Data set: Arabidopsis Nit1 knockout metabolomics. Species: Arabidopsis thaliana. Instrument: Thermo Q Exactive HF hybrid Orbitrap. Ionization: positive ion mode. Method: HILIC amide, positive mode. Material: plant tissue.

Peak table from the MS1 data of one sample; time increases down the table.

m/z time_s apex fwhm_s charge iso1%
303.134 113 1.3e6 5 1 19
119.053 113 1.2e6 3 - -
122.097 116 8.3e6 3 1 9
235.181 116 9.6e5 3 1 18
210.097 116 3.1e6 4 1 7
91.054 117 1.1e6 2 - -
146.064 118 6.7e6 3 - -
130.159 118 1.8e6 18 - -
168.066 118 1.4e6 17 1 12
144.175 118 6.1e6 3 1 9
118.065 119 4.5e6 7 - -
147.044 119 3.1e6 6 1 11
179.070 119 9.4e5 5 - -
91.054 119 2.8e6 3 1 7
201.142 119 2.1e6 3 1 16
180.102 119 1.8e6 3 1 9
436.146 119 1.1e6 5 1 23
133.101 120 5.1e6 2 - -
102.055 121 1.0e6 10 - -
155.070 122 5.6e6 3 1 10
179.074 122 2.6e6 5 1 8
130.159 122 2.2e6 4 - -
123.044 122 1.9e6 9 1 5
109.046 122 1.8e6 6 - -
316.139 122 1.7e6 5 1 18
128.071 122 1.1e6 28 - -
137.096 122 6.1e6 4 - -
109.043 122 3.0e6 7 - -
388.233 122 2.5e6 4 1 19
137.060 122 2.3e6 7 1 13
161.063 122 2.3e6 4 1 8
105.034 122 1.8e6 4 - -
225.076 122 1.6e6 3 1 17
95.049 122 1.5e6 4 - -
419.155 122 1.5e6 6 1 20
420.223 122 1.0e6 4 - -
118.065 123 4.5e6 19 1 11
146.060 123 4.0e6 4 - -
130.050 123 3.4e6 3 - -
127.123 123 3.0e6 2 1 9
409.163 123 2.6e6 4 1 16
416.265 123 1.0e6 5 1 26
160.170 123 9.4e5 3 - -
121.966 123 9.5e5 5 - -
207.077 124 3.5e6 4 - -
183.065 125 1.0e6 6 - -
223.133 125 8.1e6 4 1 14
369.191 125 6.2e6 5 1 22
392.075 125 5.6e6 4 1 16
376.101 125 1.8e6 4 - -
174.055 125 1.5e6 5 1 13
402.176 125 1.3e6 7 1 19
354.119 125 1.0e6 4 1 21
148.076 125 8.9e5 5 - -
102.128 126 4.9e6 9 - -
273.200 126 1.3e6 3 1 17
432.260 126 2.4e6 6 1 23
387.202 127 7.4e6 7 - -
189.128 127 5.9e6 6 1 16
302.160 127 5.8e6 4 1 15
409.184 127 2.4e6 5 1 26
146.081 127 1.6e6 7 - -
86.060 127 1.5e6 5 - -
179.143 127 1.1e6 5 - -
97.065 127 8.9e5 7 - -
425.158 127 7.1e6 6 1 24
183.138 127 5.0e6 6 - -
147.117 127 3.5e6 6 1 13
149.096 127 3.0e6 5 1 11
123.081 127 2.6e6 5 1 10
121.101 127 2.0e6 3 1 12
145.050 127 1.7e6 6 - -
85.029 127 1.5e6 6 - -
105.070 127 1.4e6 5 - -
205.071 127 1.3e6 7 1 7
127.039 127 1.3e6 7 - -
220.082 127 1.0e6 5 - -
151.112 127 9.1e5 10 - -
151.076 128 1.1e6 6 - -
167.107 128 2.2e6 6 - -
90.055 128 1.1e6 5 - -
285.097 129 5.1e6 5 1 14
107.086 129 4.2e6 6 1 10
180.087 129 3.3e6 5 - -
149.133 129 2.3e6 5 1 10
388.205 129 1.8e6 7 - -
135.080 129 1.8e6 6 - -
121.101 129 1.8e6 3 - -
406.234 129 1.7e6 7 - -
323.053 129 1.3e6 5 - -
101.060 129 1.3e6 5 - -
81.070 129 9.1e5 5 - -
92.037 129 1.3e6 5 - -
437.121 129 1.2e6 4 1 10
404.156 129 1.1e6 7 1 16
322.307 130 6.6e6 2 1 18
409.163 130 5.0e6 3 1 23
195.062 130 3.3e6 4 - -
131.157 130 2.8e6 2 - -
136.062 130 4.5e6 5 - -
393.189 130 1.5e6 4 1 26
280.139 130 1.3e6 5 - -
74.523 130 1.2e6 4 - -
416.265 131 1.2e6 5 1 27
103.956 131 2.0e6 5 - -
121.966 131 1.5e6 5 - -
105.954 131 9.4e5 6 - -
90.055 131 9.0e5 22 - -
366.213 132 5.8e6 7 1 19
197.117 132 3.1e6 5 1 10
376.197 132 3.1e6 6 1 21
187.133 132 1.8e6 6 - -
169.123 132 1.2e6 9 - -
250.094 132 1.1e6 4 - -
338.181 132 9.1e5 7 1 16
268.139 133 2.4e6 4 - -
319.150 133 2.3e6 5 1 17
350.218 133 1.3e6 5 - -
533.242 135 1.4e6 5 - -
130.050 136 5.5e6 12 - -
173.071 136 6.4e6 5 - -
282.155 136 3.4e6 7 1 12
175.148 136 2.9e6 6 - -
432.396 136 1.6e6 4 - -
206.066 136 1.5e6 7 - -
373.080 136 1.2e6 3 - -
309.074 136 1.1e6 5 - -
380.182 136 1.0e6 6 - -
193.159 136 9.9e5 6 - -
127.050 137 2.1e6 2 - -
122.097 137 1.2e6 41 - -
288.145 138 6.8e6 4 1 15
316.212 138 1.9e6 3 1 14
182.191 138 1.3e6 3 - -
146.064 139 7.7e6 41 - -
170.118 139 7.0e6 20 1 10
127.050 139 6.5e6 2 1 6
431.393 139 5.6e6 4 - -
223.133 139 5.1e6 3 1 13
242.087 139 5.1e6 37 1 9
418.208 139 4.5e6 5 1 21
88.076 139 4.1e6 50 - -
188.128 139 3.4e6 21 1 8
129.102 139 2.9e6 13 1 6
239.128 139 2.7e6 5 1 14
184.061 139 2.5e6 4 1 10
345.145 139 1.9e6 4 1 21
91.054 139 1.9e6 5 - -
189.040 139 1.9e6 33 - -
116.071 139 1.8e6 26 - -
528.281 139 1.5e6 3 1 29
147.077 139 1.3e6 49 - -
385.186 139 1.3e6 3 1 20
92.037 139 1.2e6 2 - -
186.076 139 1.1e6 5 - -
402.213 139 1.1e6 3 1 18
205.123 139 1.0e6 5 - -
209.081 139 9.9e5 6 - -
363.156 139 9.7e5 5 1 23
131.163 139 9.6e5 5 - -
243.098 139 9.6e5 2 - -
371.127 139 9.5e5 4 1 22
290.070 139 9.2e5 3 - -
116.144 140 1.4e6 3 - -
283.120 141 1.4e6 11 1 14
207.178 141 1.2e6 2 - -
321.077 141 9.7e5 3 - -
403.361 142 6.9e6 4 1 22
103.058 142 6.7e6 5 1 6
535.182 142 1.6e6 8 1 33
146.060 142 1.3e6 5 - -
157.097 142 1.3e6 8 - -
207.077 142 1.2e6 4 1 11
183.065 142 1.2e6 10 1 12
362.145 142 1.2e6 6 - -
121.068 142 1.1e6 5 - -
170.081 142 1.0e6 6 - -
310.165 142 1.9e6 3 1 16
316.212 143 3.6e6 2 1 18
368.084 144 3.5e6 6 1 13
266.160 144 2.5e6 5 1 10
195.062 144 1.3e6 6 - -
188.092 144 1.1e6 11 - -
92.037 144 9.3e5 6 - -
316.139 146 2.3e6 7 - -
149.137 146 1.8e6 3 - -
284.150 146 1.2e6 3 - -
100.076 147 8.2e6 4 - -
106.050 147 1.1e6 26 - -
151.140 147 8.9e5 3 - -
119.052 147 1.2e6 2 - -
239.092 148 6.6e6 6 - -
281.160 148 6.4e6 4 1 12
119.107 148 5.2e6 4 1 6
328.067 148 2.5e6 8 1 14
257.102 148 2.5e6 8 - -
254.139 148 2.3e6 3 1 12
120.045 148 2.2e6 5 - -
147.045 148 1.7e6 2 - -
310.024 148 1.5e6 8 - -
